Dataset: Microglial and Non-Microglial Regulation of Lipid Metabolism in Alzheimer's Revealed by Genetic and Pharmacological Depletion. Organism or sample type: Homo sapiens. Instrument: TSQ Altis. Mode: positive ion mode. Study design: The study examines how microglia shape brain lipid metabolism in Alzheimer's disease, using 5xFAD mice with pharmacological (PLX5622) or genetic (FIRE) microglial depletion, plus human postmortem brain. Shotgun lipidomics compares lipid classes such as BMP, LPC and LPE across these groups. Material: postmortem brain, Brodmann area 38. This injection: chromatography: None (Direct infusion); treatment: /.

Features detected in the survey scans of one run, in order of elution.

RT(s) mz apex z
2 466.2 7.8e4 -
3 324.1 6.8e4 -
3 432.1 4.4e4 -
4 505.5 3.5e4 -
6 411.1 9.0e4 -
6 483.3 6.3e4 -
6 424.3 5.7e4 -
6 425.3 3.9e4 -
6 359.3 2.6e4 -
7 510.1 5.7e4 -
8 449.5 7.5e4 -
8 463.7 6.7e4 -
9 561.7 7.2e4 -
10 571.6 8.4e4 -
10 513.9 5.2e4 -
11 532.9 4.0e4 -
11 471.8 1.3e4 -
12 515.5 7.6e4 -
12 502.8 3.8e4 -
12 478.4 2.4e4 -
12 443.5 1.2e4 -
13 478.2 7.8e4 -
13 414.8 2.3e4 -
14 528.8 8.3e4 -
14 316.2 8.1e4 -
14 290.1 7.4e4 -
14 402.5 1.8e4 -
14 534.8 3.7e4 -
14 467.5 3.1e4 -
14 374.2 2.4e4 -
15 410.7 8.5e4 -
15 417.9 1.7e4 -
15 486.7 1.6e4 -
16 489.7 4.6e4 -
16 543.7 3.8e4 -
16 394.9 2.7e4 -
16 481.7 2.0e4 -
17 572.3 6.8e4 -
17 529.6 4.0e4 -
17 484.6 3.8e4 -
17 387.6 3.0e4 -
17 452.2 2.3e4 -
17 405.8 1.8e4 -
18 447.4 7.6e4 -
18 469.8 1.2e4 -
18 557.7 5.3e4 -
18 558.7 3.6e4 -
18 386.8 3.4e4 -
18 256.0 1.5e4 -
19 396.2 6.7e4 -
19 397.2 5.0e4 1
21 420.2 9.2e4 -
21 586.0 6.2e4 -
21 535.8 2.7e4 -
21 454.7 2.0e4 -
21 453.5 1.2e4 -
22 475.3 8.0e4 -
22 542.9 7.9e4 -
22 519.9 5.1e4 -
22 586.5 9.2e4 -
22 592.5 8.0e4 -
22 447.4 7.0e4 -
22 457.6 2.6e4 -
22 432.4 1.4e4 -
23 436.0 7.9e4 -
23 315.1 6.7e4 -
23 316.1 5.7e4 -
23 549.9 5.0e4 -
24 582.6 8.0e4 -
24 588.9 7.6e4 -
24 484.7 4.1e4 -
24 471.8 2.0e4 -
25 424.9 8.8e4 -
25 364.2 8.3e4 -
25 415.2 4.1e4 -
25 391.9 3.5e4 -
25 503.9 2.9e4 -
25 438.0 2.0e4 -
25 439.3 2.0e4 -
25 398.2 1.8e4 -
25 287.9 1.1e4 -
26 486.2 4.5e4 -
26 502.0 4.5e4 -
26 481.3 3.2e4 -
26 378.1 3.1e4 -
26 541.7 2.9e4 -
26 506.5 1.8e4 -
26 460.7 1.8e4 -
26 497.6 1.8e4 -
26 528.2 8.9e4 -
26 525.8 8.2e4 -
26 512.5 3.7e4 -
26 419.6 1.3e4 -
27 533.7 5.3e4 1
27 437.7 2.4e4 -
28 506.0 2.6e4 -
29 475.1 9.2e4 -
29 397.2 8.3e4 -
29 476.1 5.2e4 -
30 562.6 7.4e4 -
30 594.8 5.7e4 -
30 449.7 2.6e4 -
30 413.5 2.5e4 -
30 288.5 1.1e4 -
30 316.1 7.4e4 -
31 508.6 8.0e4 -
31 300.3 7.5e4 -
31 412.1 6.0e4 -
31 539.9 3.1e4 -
31 414.2 3.0e4 -
31 520.7 2.5e4 -
31 409.6 2.1e4 -
31 494.9 1.9e4 -
32 336.4 7.9e4 -
32 583.7 4.0e4 -
32 406.7 2.1e4 -
32 488.7 1.6e4 -
32 435.7 1.1e4 -
33 598.5 8.9e4 -
33 535.4 4.4e4 -
33 483.6 3.5e4 -
33 484.7 3.0e4 -
34 272.1 8.6e4 -
34 533.3 4.3e4 -
34 438.8 3.5e4 -
34 342.0 1.3e4 -
34 356.7 5.5e4 -
34 431.3 4.5e4 -
34 310.0 2.0e4 -
34 480.7 1.8e4 -
35 593.8 8.6e4 -
35 554.9 8.2e4 -
35 452.1 5.0e4 -
35 435.0 2.6e4 -
35 336.1 2.1e4 -
35 414.8 2.0e4 -
35 323.7 1.1e4 -
36 294.1 6.7e4 -
36 579.7 6.4e4 -
36 523.0 5.0e4 -
36 550.1 4.8e4 -
36 467.1 4.0e4 1
36 403.7 3.6e4 -
36 477.4 3.3e4 -
36 510.8 2.0e4 -
37 448.2 6.0e4 -
37 436.2 5.9e4 -
37 449.2 5.8e4 -
37 422.1 5.4e4 -
37 358.2 3.4e4 -
37 394.3 2.8e4 -
37 473.7 2.0e4 -
37 441.6 1.6e4 -
38 533.1 4.0e4 -
38 582.6 8.9e4 -
38 402.8 2.7e4 -
39 541.2 6.1e4 -
39 224.1 3.5e4 -
39 533.7 3.1e4 -
40 440.5 1.8e4 -
40 472.8 1.7e4 -
40 479.7 1.1e4 -
41 592.7 8.6e4 -
41 578.9 8.1e4 -
41 524.4 7.5e4 -
41 248.0 6.7e4 -
41 357.2 5.6e4 -
41 359.2 5.1e4 -
41 471.3 5.1e4 -
41 415.4 4.5e4 -
41 534.4 4.2e4 -
41 315.1 3.9e4 -
41 486.2 3.6e4 -
41 430.2 3.0e4 -
41 438.5 2.8e4 -
41 416.3 2.6e4 -
41 442.4 2.3e4 -
41 308.1 2.0e4 -
41 468.2 1.8e4 -
41 474.5 8.2e3 -
42 413.1 8.8e4 -
42 200.2 6.9e4 -
42 395.9 3.8e4 -
42 377.8 2.3e4 -
42 517.4 9.1e4 -
42 501.4 6.5e4 -
42 439.2 5.0e4 -
42 540.8 4.7e4 -
42 389.8 2.4e4 -
42 462.4 2.1e4 -
43 490.0 6.5e4 -
43 567.6 4.0e4 -
43 524.0 3.6e4 -
43 484.7 2.8e4 -
43 475.0 2.7e4 -
44 577.0 8.6e4 -
44 375.2 7.6e4 -
44 568.4 6.8e4 -
44 554.1 3.5e4 -
44 386.9 3.0e4 -
44 374.3 1.9e4 -
44 387.6 1.5e4 -
45 423.2 6.5e4 1
45 591.6 5.9e4 -
45 308.3 4.4e4 -
45 276.2 3.6e4 -
45 482.5 2.9e4 -
45 475.8 1.9e4 -
45 401.2 1.9e4 -
45 485.7 1.6e4 -
45 405.8 9.9e3 -
46 545.8 2.3e4 -
47 569.9 5.9e4 -
47 566.1 5.5e4 -
47 507.7 3.3e4 -
47 411.3 2.3e4 -
47 550.0 2.8e4 -
47 466.6 1.3e4 -
47 227.8 9.1e3 -
47 445.7 8.4e3 -
48 559.6 4.4e4 -
48 318.1 3.5e4 -
48 581.8 2.6e4 -
48 434.9 1.9e4 -
48 414.2 1.7e4 -
48 375.5 1.5e4 -
48 474.4 1.4e4 -
48 260.1 1.2e4 -
49 594.0 6.1e4 -
49 393.8 1.3e4 -
50 356.9 5.3e4 -
50 553.6 5.0e4 -
50 542.0 3.4e4 -
50 525.7 2.7e4 -
50 441.1 2.5e4 -
50 463.1 2.2e4 -
50 467.4 1.8e4 -
50 454.9 1.8e4 -
50 464.0 1.6e4 -
50 438.9 1.5e4 -
50 442.6 1.5e4 -
50 384.7 1.4e4 -
50 373.3 1.3e4 -
51 309.5 2.7e4 -
51 451.1 2.5e4 -
51 458.2 2.3e4 -
51 556.3 2.2e4 -
51 450.3 1.8e4 -
51 400.8 1.8e4 -
51 438.1 1.7e4 -
51 431.4 1.5e4 -
51 428.0 1.2e4 -
51 578.3 5.2e4 -
51 591.1 5.2e4 -
51 572.8 4.4e4 -
51 416.0 3.5e4 -
51 443.2 1.9e4 -
51 390.3 1.7e4 -
51 401.3 1.3e4 -
51 420.1 1.3e4 -
51 433.3 1.3e4 -
52 585.9 7.3e4 -
52 574.4 5.2e4 -
52 559.1 3.4e4 -
52 499.1 2.5e4 -
52 439.5 2.0e4 -
52 474.1 1.9e4 -
52 447.1 1.9e4 -
52 472.1 1.5e4 -
52 468.3 1.4e4 -
52 389.8 9.9e3 -
53 570.1 5.2e4 -
53 583.4 4.7e4 -
53 274.3 2.1e4 -
53 493.9 1.7e4 -
54 544.0 5.8e4 -
54 533.2 4.2e4 -
54 536.2 4.0e4 -
54 510.3 3.2e4 -
54 539.2 2.8e4 -
54 416.4 8.7e3 -
55 562.4 3.5e4 -
55 484.2 1.6e4 -
56 567.4 4.6e4 -
56 529.0 3.2e4 -
56 532.7 2.4e4 -
59 422.3 1.8e4 -
